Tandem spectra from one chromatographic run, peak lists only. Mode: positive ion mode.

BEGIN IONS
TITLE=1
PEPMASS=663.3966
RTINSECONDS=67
657.085 6
648.397 3
642.710 3
640.213 5
635.303 4
628.149 4
622.898 3
618.532 3
618.066 3
608.837 7
608.333 37
607.747 4
607.417 16
607.240 56
602.960 5
559.184 7
553.211 3
552.775 4
552.405 3
552.225 25
551.229 100
550.197 11
549.276 39
497.101 3
496.259 25
495.268 45
469.084 3
451.354 4
450.283 7
449.275 10
353.975 4
351.928 4
337.138 3
336.140 14
335.053 3
334.116 4
END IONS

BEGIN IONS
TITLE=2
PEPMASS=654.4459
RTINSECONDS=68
651.877 8
650.817 13
649.210 9
648.741 6
644.897 11
641.258 12
636.151 7
632.727 9
627.654 6
627.397 7
626.263 7
619.708 13
616.803 9
607.897 6
604.773 6
562.888 13
543.932 8
542.087 11
541.368 16
541.061 7
527.431 6
527.282 8
525.057 6
459.209 7
456.176 16
446.182 29
445.263 100
442.272 8
441.256 23
427.305 11
266.959 6
228.053 7
214.105 10
210.149 83
196.101 23
186.058 7
END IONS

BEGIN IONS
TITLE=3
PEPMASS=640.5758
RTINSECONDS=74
630.960 26
621.137 7
612.279 19
597.898 11
595.986 10
593.711 5
593.090 8
583.115 6
575.182 6
558.818 5
552.647 6
550.085 16
528.221 15
527.443 21
527.192 12
520.116 10
490.147 15
478.116 21
445.327 6
445.172 8
444.838 7
441.209 11
432.147 17
429.272 14
427.501 6
427.147 23
414.010 9
410.147 11
385.084 6
383.147 9
330.399 7
242.960 6
214.073 40
196.100 100
185.897 10
183.116 11
END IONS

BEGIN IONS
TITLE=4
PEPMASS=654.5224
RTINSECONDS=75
652.934 7
638.523 8
638.085 8
636.772 18
635.248 17
631.322 12
618.534 8
614.680 15
609.529 6
600.241 6
598.428 21
595.615 8
594.834 14
592.705 13
583.272 10
576.204 7
575.862 6
541.866 7
541.354 19
540.856 8
540.209 11
527.259 15
503.180 10
462.193 13
450.679 17
445.240 45
441.178 8
434.022 8
427.263 7
425.491 8
392.959 6
296.022 7
228.199 18
214.092 38
210.083 100
196.101 42
END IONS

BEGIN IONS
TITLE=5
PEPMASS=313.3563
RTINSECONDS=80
310.928 17
296.234 100
295.191 24
294.303 4
277.146 3
270.240 3
258.209 7
257.267 40
257.022 5
255.929 19
252.991 9
251.176 2
248.948 6
239.122 20
227.177 3
221.045 15
213.140 13
192.084 11
173.053 9
154.116 5
148.136 10
143.114 3
135.021 2
132.925 6
131.084 4
125.072 8
123.043 5
111.123 18
109.125 28
107.084 10
END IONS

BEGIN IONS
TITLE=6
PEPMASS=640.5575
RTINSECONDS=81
623.008 12
622.585 32
621.522 27
620.704 11
612.206 19
610.926 32
609.242 21
594.681 9
592.847 12
589.554 10
587.927 12
587.278 18
586.541 22
581.643 16
578.178 23
577.655 13
577.030 11
576.782 10
565.179 13
542.616 13
528.153 14
527.283 26
521.115 14
516.209 12
491.307 27
432.902 13
429.465 12
314.177 10
296.147 10
272.835 15
240.959 15
239.991 19
215.096 37
214.083 100
211.178 10
196.091 62
END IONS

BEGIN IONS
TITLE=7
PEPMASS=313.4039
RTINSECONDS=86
297.085 12
296.293 100
296.003 15
295.109 7
294.198 30
293.268 2
292.023 5
279.240 16
270.991 13
269.178 17
257.243 22
257.053 11
254.021 4
253.052 4
251.052 3
242.959 7
240.147 12
239.101 31
238.084 19
232.834 28
227.157 34
225.242 21
225.051 3
210.992 3
199.053 11
197.897 19
187.022 12
182.022 17
175.209 18
172.204 5
151.045 14
149.083 3
139.053 16
111.116 7
END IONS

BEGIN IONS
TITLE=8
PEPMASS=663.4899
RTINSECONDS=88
639.084 4
636.656 11
630.054 9
629.138 7
626.495 6
616.710 5
608.269 35
607.317 93
600.772 9
600.208 8
598.742 4
597.836 5
589.752 5
564.022 7
553.300 11
552.272 32
551.972 4
551.630 9
551.264 100
550.230 5
549.267 21
537.648 5
536.053 10
528.928 5
497.257 4
496.293 16
495.258 33
449.263 7
444.273 4
366.959 7
337.125 8
336.143 31
335.055 5
332.211 4
217.897 8
197.990 4
END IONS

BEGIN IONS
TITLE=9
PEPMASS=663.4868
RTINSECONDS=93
653.648 4
646.124 9
644.050 9
638.094 10
630.553 5
617.780 5
617.213 3
616.767 13
609.445 8
609.147 4
608.460 16
608.209 23
607.702 4
607.345 100
602.870 12
602.433 6
602.170 4
555.840 3
552.597 6
552.233 41
551.267 95
550.274 9
549.235 23
533.231 6
531.112 5
496.166 18
495.227 36
454.147 5
449.192 12
423.022 5
382.210 8
380.164 5
338.147 5
336.093 24
333.965 3
196.022 7
END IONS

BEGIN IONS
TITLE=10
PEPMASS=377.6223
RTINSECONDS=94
376.063 15
361.243 9
334.276 7
331.929 8
321.147 7
295.258 17
294.209 11
293.196 25
280.742 8
279.178 9
265.730 9
264.022 8
253.205 15
252.175 36
251.132 100
250.741 7
249.037 8
238.116 7
224.060 8
219.116 15
209.168 18
197.061 18
194.933 8
186.991 16
186.165 7
185.120 21
171.105 23
169.205 7
159.095 29
157.128 25
155.928 8
155.060 10
143.009 13
142.025 11
129.063 14
117.083 7
END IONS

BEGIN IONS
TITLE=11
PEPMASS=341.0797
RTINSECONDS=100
338.183 12
335.147 12
330.053 20
327.991 14
326.771 10
324.222 100
323.334 21
322.366 19
322.023 38
320.365 9
314.106 8
313.303 12
312.178 13
309.928 11
306.053 34
304.998 14
304.803 23
297.144 29
296.353 9
293.991 11
285.146 9
278.339 18
278.053 16
267.055 22
265.136 45
247.084 64
243.303 22
229.746 12
227.074 60
214.959 8
204.991 31
188.998 14
186.209 17
165.084 43
151.178 15
109.090 38
END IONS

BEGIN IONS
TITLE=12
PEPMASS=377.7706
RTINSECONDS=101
376.023 12
375.406 7
361.182 19
360.264 8
359.083 25
330.965 12
311.303 7
309.116 10
295.080 19
293.125 12
291.147 14
290.147 8
279.052 11
258.991 11
253.087 29
252.269 7
252.090 33
251.115 100
250.014 11
229.241 11
223.071 7
211.080 8
209.084 7
198.022 10
197.055 38
195.046 7
185.027 12
184.022 11
178.022 8
171.053 36
158.981 11
157.076 21
149.928 9
148.053 9
142.184 31
123.116 22
END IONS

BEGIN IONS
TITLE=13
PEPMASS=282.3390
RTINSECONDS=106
265.261 100
265.002 29
264.084 14
263.210 72
247.228 96
245.244 9
245.053 5
239.959 9
226.928 18
226.022 5
221.959 10
220.084 9
217.991 16
217.215 15
217.022 11
212.052 6
194.084 11
191.115 7
189.025 11
181.051 16
180.215 11
179.986 11
179.069 32
177.209 16
175.179 5
170.084 17
169.147 6
165.033 17
163.054 29
154.832 4
154.118 8
137.110 7
129.089 13
125.053 5
123.070 40
107.091 17
END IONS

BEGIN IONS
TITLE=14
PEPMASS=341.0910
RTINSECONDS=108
326.806 4
326.650 14
324.276 57
323.272 8
322.198 100
321.958 8
321.219 33
313.084 16
312.272 31
310.210 9
304.210 19
302.336 5
293.115 20
285.179 24
282.053 9
280.927 5
279.084 14
271.928 19
265.292 36
239.020 7
236.115 8
229.178 27
226.173 49
222.271 13
217.867 20
209.054 24
205.991 29
199.927 10
193.240 14
181.022 12
173.114 11
161.210 21
159.147 8
149.177 17
145.084 18
142.115 12
END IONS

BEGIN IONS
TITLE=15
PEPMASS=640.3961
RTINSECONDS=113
634.059 54
630.929 22
630.335 16
623.146 23
622.664 23
618.460 31
616.372 21
606.022 18
603.428 16
600.303 13
598.272 12
593.829 39
593.088 22
587.241 13
582.116 18
578.929 15
577.866 23
577.178 22
576.046 20
566.347 14
552.647 35
551.723 17
547.961 17
528.525 24
528.307 13
527.242 100
503.022 12
495.484 15
490.147 30
483.027 24
464.901 13
432.178 22
427.382 22
403.084 15
214.078 55
196.101 100
END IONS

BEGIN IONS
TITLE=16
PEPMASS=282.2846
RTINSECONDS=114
266.162 23
265.897 10
265.133 87
264.886 33
264.118 12
263.201 18
262.949 11
261.181 9
248.960 14
248.148 30
247.133 100
246.831 7
246.178 7
245.197 31
240.084 10
221.226 11
209.147 18
203.023 6
194.961 9
192.241 12
185.050 6
182.805 10
182.062 10
181.022 13
180.000 12
177.023 19
170.034 13
163.044 16
154.972 19
151.107 8
149.131 20
139.147 10
135.028 22
127.991 8
111.146 9
104.991 7
END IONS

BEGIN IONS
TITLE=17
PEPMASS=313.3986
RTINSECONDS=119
297.209 9
296.241 100
295.273 13
294.866 15
294.000 23
285.241 23
278.744 12
267.112 32
257.264 57
253.958 8
253.085 9
241.153 21
240.090 15
239.942 17
239.023 12
235.272 28
227.053 18
221.208 11
220.115 21
219.146 10
213.114 6
211.147 18
204.928 31
197.053 11
191.084 11
188.115 13
185.147 11
166.084 8
164.116 7
162.052 12
157.021 5
137.147 23
123.095 13
115.115 6
END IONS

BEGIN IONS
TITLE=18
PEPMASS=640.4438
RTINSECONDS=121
636.366 53
623.104 19
621.306 25
620.991 19
612.337 51
600.679 21
594.647 23
589.865 16
576.244 27
569.178 18
561.053 27
557.782 32
542.315 42
528.301 46
527.356 100
525.210 40
507.366 23
503.803 28
500.803 25
483.022 22
445.212 34
441.257 17
437.529 35
431.116 18
427.168 54
414.223 20
351.397 18
323.651 17
310.152 40
268.178 36
215.070 17
214.107 81
210.147 20
196.991 18
196.194 54
195.932 19
END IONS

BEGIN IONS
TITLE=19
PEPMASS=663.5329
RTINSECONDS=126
646.117 4
644.242 6
640.397 3
617.901 3
609.209 4
608.440 4
608.220 38
607.502 16
607.249 100
599.281 4
590.147 3
554.087 8
553.334 5
552.272 47
551.247 73
550.280 19
549.168 29
537.148 5
535.210 6
496.182 11
495.244 23
449.197 6
438.116 3
436.084 3
434.022 3
395.835 5
387.991 9
377.241 6
337.116 6
335.996 9
334.110 8
332.084 4
320.116 4
268.991 3
245.084 3
212.022 3
END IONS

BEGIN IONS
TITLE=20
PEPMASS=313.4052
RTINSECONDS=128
296.189 100
295.168 99
289.317 14
288.834 22
282.709 42
280.053 39
269.155 20
268.178 31
266.925 27
258.053 49
256.147 24
248.928 19
239.178 34
235.209 45
232.991 17
228.132 94
227.087 21
225.014 32
215.116 24
205.178 17
199.990 20
198.928 12
191.146 32
189.209 48
186.959 22
186.113 14
177.054 44
175.084 13
164.991 13
160.865 26
159.116 22
151.053 18
123.959 22
123.147 18
111.147 41
109.097 79
END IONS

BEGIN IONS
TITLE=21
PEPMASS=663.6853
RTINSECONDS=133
661.561 10
646.199 8
641.992 7
637.861 5
635.210 7
632.116 5
626.868 5
626.717 5
617.983 14
616.741 7
616.162 9
608.481 11
608.284 12
607.410 94
592.525 6
588.053 5
553.373 10
552.897 4
552.318 69
551.279 100
550.104 9
549.223 31
528.179 4
500.866 10
496.247 25
495.309 6
495.149 27
454.053 5
450.265 4
397.022 6
382.053 6
357.991 8
338.061 5
337.037 8
336.083 6
332.086 10
END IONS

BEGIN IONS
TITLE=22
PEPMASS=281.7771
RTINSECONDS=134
278.865 6
265.227 100
264.834 25
263.157 26
261.866 21
260.711 14
252.903 15
252.055 8
248.042 10
247.261 96
245.247 18
245.070 10
203.210 25
195.116 6
182.025 21
181.027 52
179.944 91
173.209 8
172.116 7
171.019 8
165.162 11
163.082 17
156.115 6
154.116 13
152.970 8
150.993 8
137.147 27
135.086 18
133.082 11
123.140 9
122.874 12
119.991 7
112.084 25
111.053 7
106.928 8
100.076 12
END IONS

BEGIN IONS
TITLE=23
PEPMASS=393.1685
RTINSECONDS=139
387.210 17
376.242 31
375.871 7
375.459 8
373.747 15
369.961 11
356.803 10
349.996 9
349.781 7
347.803 8
345.053 7
336.209 12
335.048 12
333.241 7
329.804 8
324.147 8
323.272 7
292.959 15
291.243 13
271.147 10
269.137 40
268.136 100
267.047 49
265.005 10
256.959 6
251.084 30
250.022 9
227.053 8
226.115 20
211.113 16
208.998 10
190.804 8
151.021 13
148.972 22
145.084 11
143.053 13
END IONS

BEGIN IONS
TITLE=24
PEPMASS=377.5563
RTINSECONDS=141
374.241 7
361.652 8
361.271 25
360.914 32
359.289 14
352.710 8
348.036 12
333.178 8
318.178 12
290.959 10
290.084 11
285.022 8
281.178 15
280.272 10
279.178 9
253.069 15
252.020 24
251.198 29
251.045 100
250.126 14
237.115 8
209.105 24
197.144 49
194.992 8
185.087 10
171.108 41
160.160 10
159.013 42
157.116 62
156.022 8
155.129 14
141.022 9
137.145 7
129.053 7
127.927 8
123.116 10
END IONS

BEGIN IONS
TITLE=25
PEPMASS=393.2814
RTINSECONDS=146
376.990 25
376.274 100
375.985 21
373.459 33
366.364 21
361.303 25
353.923 32
350.304 21
335.224 94
333.366 19
330.898 33
293.239 59
280.053 34
270.085 54
269.160 48
268.133 96
267.020 21
266.147 23
265.225 52
260.804 38
251.204 75
250.163 54
241.116 21
239.095 38
227.053 22
226.059 37
197.084 19
182.960 17
174.022 25
173.053 24
171.991 18
159.147 17
150.053 30
145.060 41
144.022 18
131.022 26
END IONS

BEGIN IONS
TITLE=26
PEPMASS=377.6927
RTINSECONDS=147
362.214 8
361.061 14
360.183 7
358.898 8
347.945 10
347.210 7
333.189 6
302.116 7
293.228 23
282.084 8
277.085 13
269.025 10
254.169 10
253.193 38
252.073 10
251.100 100
250.059 11
219.834 13
213.063 11
211.183 15
209.178 38
208.022 9
201.134 7
197.093 13
196.829 6
195.212 8
187.239 8
185.155 14
183.158 9
172.053 8
171.013 23
159.074 29
157.099 22
156.182 7
155.070 20
141.115 8
END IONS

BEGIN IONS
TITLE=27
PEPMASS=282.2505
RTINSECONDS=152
265.189 67
263.197 50
249.991 4
248.179 16
247.829 5
247.215 100
245.270 6
245.027 9
240.303 7
239.116 4
236.084 11
231.022 12
222.774 7
212.116 15
191.033 12
189.053 7
182.960 5
181.087 12
180.006 28
177.228 26
167.108 5
165.077 5
164.131 9
163.075 8
148.975 11
138.886 10
137.147 20
135.130 17
133.119 5
125.147 5
121.091 7
118.990 5
109.064 7
107.135 5
106.084 7
100.027 4
END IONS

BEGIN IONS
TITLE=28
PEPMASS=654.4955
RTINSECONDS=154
640.178 30
638.022 38
636.492 20
635.302 26
629.711 36
626.490 23
620.398 47
616.461 21
614.147 27
607.023 25
593.053 25
592.107 18
591.710 19
591.076 100
589.710 20
588.649 43
583.460 35
581.210 17
579.459 54
578.896 18
570.143 31
467.084 23
461.928 43
445.153 30
441.959 38
427.323 29
355.209 18
337.929 24
324.959 25
323.003 36
317.209 23
227.932 26
214.015 29
210.053 87
196.970 26
196.097 43
END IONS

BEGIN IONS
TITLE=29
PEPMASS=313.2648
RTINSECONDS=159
297.193 56
296.349 100
295.198 32
294.803 20
294.062 27
285.209 53
279.114 9
267.096 25
257.897 23
257.092 93
254.928 14
252.989 12
250.929 73
245.959 18
239.158 9
238.178 20
237.301 8
229.147 36
227.989 8
227.084 17
226.057 21
223.053 27
215.209 36
211.866 54
203.896 20
202.209 20
201.056 66
199.085 34
185.962 29
179.147 23
173.178 46
123.120 19
122.903 17
120.990 13
110.081 14
109.078 79
END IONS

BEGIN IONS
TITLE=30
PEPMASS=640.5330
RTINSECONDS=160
628.616 13
623.277 13
622.928 21
618.852 13
612.282 14
612.085 13
609.678 13
608.866 11
606.136 12
602.929 16
600.053 11
598.836 15
595.209 16
594.617 13
587.459 16
580.928 18
579.266 12
575.053 15
541.153 14
540.902 14
540.100 30
527.203 31
494.775 10
476.772 10
470.990 10
445.117 10
427.186 15
427.030 19
422.959 12
388.144 13
387.712 19
371.991 14
334.303 27
332.334 11
214.080 21
196.059 100
END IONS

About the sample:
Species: Fungi
MS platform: amaZon X
Preparation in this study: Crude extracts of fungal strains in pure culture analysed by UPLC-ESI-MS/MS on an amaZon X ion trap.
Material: crude extract of pure fungal culture
Method: UPLC-ESI-MS/MS, amaZon X
Setting: root endosphere isolate
Dataset: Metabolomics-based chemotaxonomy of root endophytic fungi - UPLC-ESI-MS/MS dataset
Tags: Endophytes, Fungi
